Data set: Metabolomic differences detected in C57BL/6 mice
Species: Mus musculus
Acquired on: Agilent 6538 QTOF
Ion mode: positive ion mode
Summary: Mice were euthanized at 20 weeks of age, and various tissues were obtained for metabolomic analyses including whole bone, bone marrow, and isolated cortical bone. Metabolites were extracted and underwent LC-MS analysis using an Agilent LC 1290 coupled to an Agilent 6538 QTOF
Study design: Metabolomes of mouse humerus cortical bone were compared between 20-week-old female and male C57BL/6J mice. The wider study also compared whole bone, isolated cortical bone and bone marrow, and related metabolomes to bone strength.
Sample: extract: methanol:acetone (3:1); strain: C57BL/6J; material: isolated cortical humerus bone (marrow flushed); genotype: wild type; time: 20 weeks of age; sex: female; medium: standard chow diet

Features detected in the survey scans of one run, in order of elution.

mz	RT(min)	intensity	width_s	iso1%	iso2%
558.309	5.25	2.1e3	11	-	-
830.485	5.25	2.0e3	15	-	-
307.028	5.25	1.6e3	12	-	-
884.527	5.25	1.6e3	30	-	-
217.990	5.25	1.4e3	10	-	-
902.482	5.25	1.4e3	25	-	-
413.261	5.25	1.4e3	7	-	-
289.119	5.25	1.3e3	18	-	-
287.053	5.25	1.2e3	7	-	-
773.518	5.25	1.2e3	11	-	-
365.273	5.27	7.7e3	10	-	-
381.243	5.27	6.1e3	11	-	-
240.230	5.27	6.1e3	7	-	-
552.261	5.27	3.5e3	11	-	-
860.528	5.27	3.0e3	26	49	-
771.507	5.27	2.7e3	25	-	-
862.545	5.27	2.2e3	26	51	-
151.121	5.27	1.8e3	11	-	-
389.264	5.27	1.7e3	8	-	-
275.950	5.27	1.6e3	12	-	-
289.900	5.27	1.4e3	7	-	-
834.519	5.30	7.1e3	19	49	-
748.431	5.30	5.9e3	5	64	-
501.294	5.30	4.0e3	7	83	-
737.964	5.30	3.6e3	7	70	-
164.925	5.30	3.3e3	57	-	-
856.498	5.30	3.0e3	16	-	-
577.512	5.30	2.8e3	20	57	-
506.282	5.30	2.4e3	12	61	-
751.984	5.30	2.3e3	7	-	-
508.295	5.30	2.2e3	11	-	-
523.270	5.30	1.9e3	8	-	-
764.943	5.30	1.8e3	5	-	-
195.117	5.30	1.8e3	14	-	-
756.416	5.30	1.6e3	8	-	-
1221.981	5.30	1.4e3	46	-	-
528.262	5.30	1.2e3	8	-	-
840.567	5.32	5.2e3	22	54	24
832.501	5.32	2.7e3	27	-	-
321.105	5.32	1.2e3	5	-	-
840.558	5.34	4.6e3	16	61	27
256.818	5.34	4.2e3	59	-	-
784.506	5.34	2.9e3	27	49	69
850.486	5.34	1.6e3	11	-	-
283.833	5.34	1.5e3	18	-	-
153.120	5.34	1.5e3	45	-	-
605.541	5.34	1.4e3	16	-	-
737.529	5.34	1.3e3	11	-	-
447.761	5.36	3.7e3	7	-	-
198.860	5.36	2.1e3	15	-	-
794.561	5.36	1.9e3	23	-	-
854.484	5.36	1.1e3	22	-	-
458.228	5.39	7.6e3	10	65	-
893.463	5.39	5.2e3	8	51	28
810.512	5.39	4.9e3	27	-	-
872.537	5.39	3.4e3	7	42	-
900.565	5.39	3.1e3	8	-	-
439.251	5.39	2.4e3	8	-	-
842.517	5.39	1.4e3	10	-	-
165.135	5.39	1.2e3	25	-	-
296.044	5.41	5.7e3	14	21	37
199.985	5.41	3.2e3	22	-	-
764.520	5.41	2.2e3	29	-	-
174.148	5.43	2.0e3	31	-	-
281.839	5.43	1.5e3	41	-	-
270.792	5.43	1.4e3	52	-	-
272.793	5.43	1.3e3	19	-	-
254.244	5.43	1.2e3	19	-	-
811.522	5.45	2.4e3	25	-	-
113.939	5.45	1.6e3	12	-	-
131.050	5.45	1.4e3	19	-	-
364.914	5.45	1.1e3	19	-	-
791.554	5.48	5.2e3	27	-	-
762.963	5.48	4.2e3	7	56	-
515.969	5.48	3.1e3	7	-	-
475.321	5.48	2.4e3	11	-	-
192.995	5.48	1.9e3	16	-	-
760.496	5.48	1.7e3	18	-	-
173.025	5.48	1.4e3	8	-	-
333.969	5.48	1.3e3	8	-	-
760.486	5.50	3.1e3	7	-	-
359.084	5.50	2.5e3	11	-	-
169.055	5.50	2.0e3	20	-	-
759.978	5.50	2.0e3	7	-	-
306.955	5.50	1.4e3	14	-	-
417.045	5.50	1.3e3	8	-	-
233.082	5.52	2.6e3	18	-	-
260.948	5.52	2.0e3	31	-	-
545.279	5.52	1.6e3	12	-	-
1521.952	5.52	1.4e3	53	-	-
166.128	5.55	7.5e3	19	-	-
177.019	5.55	6.1e3	33	-	-
486.287	5.55	5.2e3	12	-	-
500.283	5.55	4.9e3	8	-	-
490.321	5.55	3.9e3	10	37	-
508.272	5.55	2.5e3	12	-	-
262.946	5.55	1.7e3	18	-	-
154.056	5.55	1.4e3	30	-	-
510.289	5.57	5.2e3	11	28	-
256.261	5.57	1.8e3	45	-	-
211.993	5.57	1.7e3	26	-	-
159.003	5.57	1.2e3	27	-	-
378.863	5.57	1.2e3	12	-	-
462.294	5.59	7.9e3	11	33	-
530.319	5.59	6.4e3	11	30	-
452.306	5.59	4.6e3	11	-	-
474.252	5.59	2.5e3	8	-	-
480.742	5.59	2.5e3	11	-	-
944.581	5.59	1.7e3	10	-	-
564.242	5.59	1.6e3	11	-	-
318.908	5.59	1.5e3	33	-	-
552.294	5.59	1.4e3	10	-	-
570.247	5.61	7.8e3	11	26	-
361.269	5.61	5.8e3	10	-	-
469.772	5.61	4.8e3	8	62	-
480.735	5.61	4.5e3	10	-	-
483.790	5.61	4.2e3	7	-	-
546.246	5.61	3.6e3	7	-	-
937.487	5.61	3.1e3	8	56	-
628.206	5.61	2.1e3	15	-	-
586.228	5.61	2.0e3	11	-	-
235.163	5.61	1.4e3	12	-	-
387.283	5.61	1.3e3	8	-	-
524.265	5.64	8.7e3	12	29	-
546.254	5.64	3.0e3	14	-	-
540.240	5.64	2.4e3	11	-	-
112.050	5.64	2.2e3	37	-	-
305.148	5.64	2.1e3	10	-	-
339.284	5.66	3.9e3	7	-	-
789.530	5.66	2.4e3	14	-	-
919.609	5.66	1.1e3	12	-	-
263.064	5.66	1.1e3	11	-	-
240.095	5.68	4.6e3	8	-	-
784.476	5.68	3.3e3	7	117	-
337.270	5.68	2.6e3	8	-	-
320.905	5.68	1.9e3	25	-	-
479.287	5.70	3.9e3	11	-	-
530.647	5.70	3.3e3	10	-	-
584.234	5.70	3.1e3	12	41	-
310.303	5.70	1.7e3	15	-	-
782.491	5.70	1.5e3	10	-	-
796.513	5.70	1.4e3	10	-	-
1007.598	5.70	1.4e3	10	-	-
239.234	5.70	1.3e3	12	-	-
725.518	5.70	1.3e3	5	-	-
574.215	5.70	1.2e3	10	-	-
341.299	5.73	7.1e3	12	28	-
313.269	5.73	5.5e3	11	25	-
500.267	5.73	4.2e3	12	34	-
520.275	5.73	3.8e3	12	44	-
651.526	5.73	3.2e3	14	66	-
538.237	5.73	2.9e3	10	-	-
436.275	5.73	2.1e3	15	-	-
642.195	5.73	2.0e3	12	-	-
522.253	5.73	2.0e3	10	-	-
834.509	5.73	1.9e3	11	-	-
596.198	5.73	1.9e3	11	-	-
198.860	5.73	1.4e3	11	-	-
574.207	5.73	1.3e3	12	-	-
496.331	5.73	1.3e3	8	-	-
556.208	5.73	1.3e3	12	-	-
955.514	5.73	1.2e3	22	-	-
289.119	5.73	1.2e3	16	-	-
933.531	5.75	5.1e3	16	52	-
542.254	5.75	3.1e3	10	-	-
271.978	5.75	2.8e3	12	-	-
907.517	5.75	2.8e3	25	54	-
452.269	5.75	2.2e3	10	-	-
499.256	5.75	1.8e3	7	-	-
656.151	5.75	1.4e3	5	-	-
926.521	5.75	1.2e3	11	79	-
166.128	5.77	7.4e3	44	-	-
887.556	5.77	7.3e3	16	53	25
498.247	5.77	5.7e3	11	-	-
120.078	5.77	3.0e3	101	-	-
935.547	5.77	2.3e3	18	-	-
989.472	5.77	1.9e3	25	64	-
599.497	5.77	1.7e3	22	-	-
161.106	5.77	1.5e3	10	-	-
931.518	5.79	7.1e3	19	56	-
216.059	5.79	2.4e3	12	-	-
258.812	5.79	1.8e3	26	-	-
625.515	5.79	1.5e3	10	-	-
473.245	5.79	1.5e3	12	-	-
1047.426	5.79	1.1e3	15	-	-
166.133	5.82	6.5e3	25	-	-
226.158	5.82	3.6e3	22	-	-
943.472	5.82	2.5e3	42	66	-
103.127	5.82	1.7e3	30	-	-
140.899	5.82	1.5e3	8	-	-
653.543	5.82	1.5e3	16	-	-
415.208	5.82	1.4e3	15	-	-
937.559	5.82	1.3e3	15	-	-
310.016	5.82	1.1e3	12	-	-
471.122	5.84	4.3e3	15	-	-
505.797	5.84	4.1e3	5	-	-
506.306	5.84	3.5e3	8	-	-
885.536	5.84	3.4e3	22	-	-
490.321	5.84	3.1e3	11	-	-
196.860	5.84	2.2e3	20	-	-
